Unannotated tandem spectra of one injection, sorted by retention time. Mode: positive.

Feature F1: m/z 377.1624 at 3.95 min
BEGIN PEAKS
105.034:3
160.990:4
179.002:6
197.012:7
197.083:3
215.024:12
258.102:100
259.104:4
295.084:7
313.096:5
END PEAKS

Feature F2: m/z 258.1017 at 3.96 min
BEGIN PEAKS
105.034:25
160.991:17
163.075:28
164.078:33
179.002:22
197.012:48
197.084:25
206.089:10
215.023:73
258.102:100
END PEAKS

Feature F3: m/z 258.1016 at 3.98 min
BEGIN PEAKS
105.034:24
117.090:13
163.076:30
164.079:22
179.001:16
197.012:41
197.082:27
206.090:19
215.022:45
258.101:100
END PEAKS

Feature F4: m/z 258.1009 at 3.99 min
BEGIN PEAKS
105.034:31
117.092:13
160.992:14
163.075:29
164.078:26
179.001:28
197.012:48
197.080:23
215.021:27
258.101:100
END PEAKS

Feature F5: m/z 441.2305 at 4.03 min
BEGIN PEAKS
124.077:29
257.127:100
258.133:23
261.105:24
303.170:17
314.197:94
315.201:77
432.238:20
438.274:25
439.280:28
END PEAKS

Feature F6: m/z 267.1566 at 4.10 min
BEGIN PEAKS
143.090:5
178.999:3
190.082:3
190.123:4
241.088:3
248.201:11
249.234:4
251.161:7
263.166:4
267.157:100
END PEAKS

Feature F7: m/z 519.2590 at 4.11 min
BEGIN PEAKS
378.217:23
399.213:71
400.220:37
405.213:35
406.214:30
423.218:41
441.231:76
459.242:42
517.270:25
519.263:100
END PEAKS

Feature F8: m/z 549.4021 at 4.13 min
BEGIN PEAKS
158.094:7
161.131:2
175.121:9
233.078:2
337.104:22
338.114:2
531.395:4
546.318:2
547.292:3
549.403:100
END PEAKS

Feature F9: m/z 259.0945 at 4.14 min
BEGIN PEAKS
256.149:1
259.094:100
END PEAKS

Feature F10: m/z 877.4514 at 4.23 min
BEGIN PEAKS
144.092:11
353.250:18
407.279:27
449.247:11
511.268:18
629.303:52
630.303:33
638.369:17
753.366:18
877.448:100
END PEAKS

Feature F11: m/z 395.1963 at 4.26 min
BEGIN PEAKS
107.048:11
226.123:7
229.134:36
253.102:6
271.146:9
289.155:100
290.161:12
393.178:7
393.247:8
395.199:73
END PEAKS

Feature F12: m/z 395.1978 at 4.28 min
BEGIN PEAKS
107.049:11
213.107:5
214.112:4
229.134:26
254.119:4
289.155:100
290.158:15
393.175:6
393.220:4
395.199:81
END PEAKS

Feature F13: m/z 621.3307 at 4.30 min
BEGIN PEAKS
299.140:59
301.156:18
464.218:21
465.226:29
494.228:47
495.239:16
587.285:57
588.293:27
589.300:100
590.306:39
END PEAKS

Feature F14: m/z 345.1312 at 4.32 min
BEGIN PEAKS
105.034:24
135.043:8
149.060:21
157.129:7
163.075:100
164.077:19
179.071:32
185.116:6
211.137:7
345.134:63
END PEAKS

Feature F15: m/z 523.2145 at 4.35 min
BEGIN PEAKS
117.078:6
120.079:6
233.156:5
403.181:11
463.200:18
470.330:5
504.330:6
520.307:6
521.342:15
523.215:100
END PEAKS

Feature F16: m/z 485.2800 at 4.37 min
BEGIN PEAKS
158.081:37
272.143:6
284.145:6
328.156:6
328.206:100
329.208:35
330.210:5
440.229:9
441.229:6
485.280:72
END PEAKS

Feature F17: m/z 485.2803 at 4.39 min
BEGIN PEAKS
158.081:40
162.115:5
245.135:5
272.145:12
328.205:100
329.209:43
330.209:5
440.220:10
441.227:5
485.280:78
END PEAKS

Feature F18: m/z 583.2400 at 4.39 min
BEGIN PEAKS
143.085:9
201.130:6
267.160:5
299.144:8
343.156:7
463.191:17
523.214:29
524.212:9
581.366:6
583.235:100
END PEAKS

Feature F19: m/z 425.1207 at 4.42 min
BEGIN PEAKS
83.088:9
130.070:20
149.058:11
163.074:31
289.135:11
293.184:10
346.177:16
386.317:15
387.322:11
425.117:100
END PEAKS

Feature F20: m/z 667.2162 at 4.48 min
BEGIN PEAKS
81.034:6
125.060:4
149.063:7
167.113:5
333.210:5
337.105:43
338.105:8
351.217:5
353.099:100
354.107:18
END PEAKS

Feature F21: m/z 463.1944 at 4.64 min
BEGIN PEAKS
233.076:5
235.143:2
261.113:2
266.127:4
337.249:2
347.109:11
461.194:2
461.253:4
461.298:3
463.196:100
END PEAKS

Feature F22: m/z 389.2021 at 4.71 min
BEGIN PEAKS
154.002:16
163.009:12
182.035:14
210.066:25
219.058:14
237.065:8
238.096:44
265.058:9
266.129:100
363.057:9
END PEAKS

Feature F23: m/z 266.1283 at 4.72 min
BEGIN PEAKS
140.007:45
173.084:37
182.034:100
190.992:31
191.040:35
191.094:30
210.064:84
219.061:92
237.064:57
238.096:50
END PEAKS

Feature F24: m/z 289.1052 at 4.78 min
BEGIN PEAKS
97.103:8
129.037:9
173.093:9
186.096:13
217.203:9
263.120:15
268.150:9
271.229:10
274.172:9
289.105:100
END PEAKS

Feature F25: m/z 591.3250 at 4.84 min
BEGIN PEAKS
158.083:22
284.146:32
312.181:19
326.192:25
327.200:18
434.249:58
435.256:21
546.262:17
589.342:23
591.325:100
END PEAKS

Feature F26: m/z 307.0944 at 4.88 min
BEGIN PEAKS
107.086:4
163.144:4
184.174:4
194.041:3
204.185:3
236.133:4
284.024:3
291.095:3
305.151:5
307.092:100
END PEAKS

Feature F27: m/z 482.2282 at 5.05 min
BEGIN PEAKS
299.139:8
343.124:6
348.168:5
407.186:5
423.220:6
467.206:29
468.212:7
480.321:6
480.353:9
482.230:100
END PEAKS

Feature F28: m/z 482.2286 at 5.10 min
BEGIN PEAKS
271.107:5
299.138:11
343.125:7
407.185:7
408.190:8
422.209:5
423.214:4
467.204:34
468.209:13
482.228:100
END PEAKS

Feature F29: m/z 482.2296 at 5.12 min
BEGIN PEAKS
165.092:6
183.100:5
225.113:14
285.113:5
299.139:13
408.196:7
409.198:6
467.206:38
468.211:9
482.230:100
END PEAKS

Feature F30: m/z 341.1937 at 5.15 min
BEGIN PEAKS
105.033:18
113.061:4
163.075:55
165.163:4
184.200:3
191.082:3
289.060:3
339.109:7
339.184:4
341.194:100
END PEAKS

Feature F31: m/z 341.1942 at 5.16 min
BEGIN PEAKS
105.033:8
163.075:47
195.140:3
280.169:3
285.134:3
297.820:2
316.947:2
339.111:8
339.254:4
341.194:100
END PEAKS

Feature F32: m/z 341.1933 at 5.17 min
BEGIN PEAKS
105.034:7
162.113:2
163.075:44
164.073:2
285.132:8
308.137:2
339.110:9
339.181:5
339.259:3
341.193:100
END PEAKS

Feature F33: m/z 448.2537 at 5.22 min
BEGIN PEAKS
79.059:12
93.069:15
124.046:11
132.012:27
146.027:16
163.073:20
197.130:12
402.246:13
403.258:14
448.249:100
END PEAKS

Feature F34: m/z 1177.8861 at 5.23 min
BEGIN PEAKS
215.180:2
339.268:6
357.279:100
358.282:24
359.286:4
375.290:12
376.293:3
785.593:45
786.597:25
787.600:7
END PEAKS

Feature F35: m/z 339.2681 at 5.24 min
BEGIN PEAKS
321.257:8
322.262:2
337.105:100
339.268:12
END PEAKS

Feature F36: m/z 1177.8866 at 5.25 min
BEGIN PEAKS
215.180:4
339.269:9
357.280:100
358.283:35
359.285:4
375.290:17
376.293:4
785.594:43
786.597:25
787.600:7
END PEAKS

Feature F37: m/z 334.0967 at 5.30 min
BEGIN PEAKS
105.033:11
149.060:100
150.064:13
151.066:1
179.003:1
197.013:4
215.023:4
334.097:19
END PEAKS

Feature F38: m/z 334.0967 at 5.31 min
BEGIN PEAKS
105.034:12
149.060:100
150.063:13
151.066:1
179.001:2
197.013:3
215.025:4
267.058:1
334.098:26
END PEAKS

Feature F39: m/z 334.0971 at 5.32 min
BEGIN PEAKS
105.033:14
106.037:1
149.060:100
150.063:14
160.992:1
179.001:3
197.012:4
215.022:5
285.064:1
334.097:22
END PEAKS

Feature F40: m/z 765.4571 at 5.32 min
BEGIN PEAKS
149.060:100
150.063:8
311.258:5
315.122:14
316.129:3
397.312:13
398.313:3
415.321:10
416.330:4
452.277:10
END PEAKS

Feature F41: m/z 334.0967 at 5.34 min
BEGIN PEAKS
105.033:13
149.059:100
150.063:13
151.065:1
179.001:2
197.011:4
215.023:3
285.064:2
334.097:24
END PEAKS

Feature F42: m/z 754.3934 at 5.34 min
BEGIN PEAKS
149.059:43
268.262:7
299.258:59
300.261:8
315.121:5
337.100:7
422.268:6
440.277:100
441.211:26
441.280:19
END PEAKS

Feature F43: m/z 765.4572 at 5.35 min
BEGIN PEAKS
149.059:100
150.063:9
151.065:1
299.257:2
315.123:16
316.125:4
397.310:22
398.313:7
415.321:17
416.323:5
END PEAKS

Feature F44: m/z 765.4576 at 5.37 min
BEGIN PEAKS
149.060:100
150.063:10
315.125:20
316.126:4
397.311:11
398.311:4
415.323:14
416.326:3
451.046:2
469.057:3
END PEAKS

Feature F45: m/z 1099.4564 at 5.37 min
BEGIN PEAKS
357.221:4
477.263:4
739.324:4
919.386:9
920.396:5
979.420:6
980.420:4
1039.439:13
1040.441:6
1099.458:100
END PEAKS

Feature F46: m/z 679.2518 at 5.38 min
BEGIN PEAKS
337.105:57
338.108:11
363.117:7
363.212:2
364.125:2
365.135:100
365.229:2
366.140:15
367.148:3
677.449:5
END PEAKS

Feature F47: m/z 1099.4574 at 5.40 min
BEGIN PEAKS
619.290:5
739.317:5
799.352:4
859.361:4
919.400:5
979.424:8
980.410:6
1039.446:10
1040.448:5
1099.457:100
END PEAKS

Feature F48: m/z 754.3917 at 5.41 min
BEGIN PEAKS
149.059:4
225.219:3
268.263:3
299.258:56
300.259:11
379.226:4
422.267:7
440.277:100
441.279:25
442.282:3
END PEAKS

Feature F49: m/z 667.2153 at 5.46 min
BEGIN PEAKS
233.079:6
337.105:100
338.107:23
339.253:18
353.100:12
354.107:3
355.214:7
373.228:14
391.235:5
665.360:4
END PEAKS

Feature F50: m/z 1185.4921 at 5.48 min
BEGIN PEAKS
945.410:5
946.399:3
1005.433:8
1006.437:2
1065.450:6
1066.453:4
1125.475:11
1126.477:6
1181.539:3
1185.491:100
END PEAKS

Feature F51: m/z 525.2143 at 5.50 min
BEGIN PEAKS
149.058:4
157.083:7
173.138:3
261.111:10
305.101:16
306.105:6
403.169:3
409.126:8
427.353:3
525.208:100
END PEAKS

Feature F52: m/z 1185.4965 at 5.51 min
BEGIN PEAKS
825.367:4
945.412:6
1005.429:6
1006.433:4
1065.463:7
1066.449:7
1067.443:4
1125.472:13
1126.476:7
1185.494:100
END PEAKS

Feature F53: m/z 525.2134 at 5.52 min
BEGIN PEAKS
105.034:3
155.076:3
157.084:8
261.109:6
305.103:4
403.172:5
409.120:9
410.128:4
489.361:3
525.207:100
END PEAKS

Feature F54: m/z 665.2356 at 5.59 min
BEGIN PEAKS
102.066:1
335.125:2
337.105:66
338.107:12
339.109:3
351.120:100
352.124:20
353.123:3
663.449:1
END PEAKS

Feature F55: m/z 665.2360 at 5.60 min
BEGIN PEAKS
133.084:3
335.127:4
337.104:84
338.109:18
339.114:2
351.053:1
351.120:100
352.124:22
353.127:5
663.427:2
END PEAKS

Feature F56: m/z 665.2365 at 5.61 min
BEGIN PEAKS
89.060:2
133.088:3
335.124:4
337.105:71
338.109:17
339.110:3
351.121:100
352.124:23
353.126:3
663.430:8
END PEAKS

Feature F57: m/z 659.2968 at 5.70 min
BEGIN PEAKS
89.062:2
289.118:2
337.050:2
337.106:17
343.233:3
345.101:3
345.181:100
346.186:24
347.192:3
657.266:2
END PEAKS

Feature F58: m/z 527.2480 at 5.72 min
BEGIN PEAKS
99.043:14
133.088:15
223.096:13
313.260:13
467.237:21
489.348:14
511.387:30
512.391:13
525.333:16
527.241:100
END PEAKS

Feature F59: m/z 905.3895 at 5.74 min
BEGIN PEAKS
167.084:12
209.133:19
454.293:11
545.266:12
605.305:11
607.286:9
785.339:12
845.374:21
903.568:8
905.390:100
END PEAKS

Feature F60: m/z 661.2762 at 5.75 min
BEGIN PEAKS
89.059:8
177.116:9
291.098:16
337.104:44
338.102:9
345.184:20
347.159:100
348.162:14
365.138:8
659.376:8
END PEAKS

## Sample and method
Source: Homo sapiens
Mass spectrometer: maXis
Study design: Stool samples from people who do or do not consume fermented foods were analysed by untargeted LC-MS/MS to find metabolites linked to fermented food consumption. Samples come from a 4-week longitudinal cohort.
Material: feces
Data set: Danone fermentation study
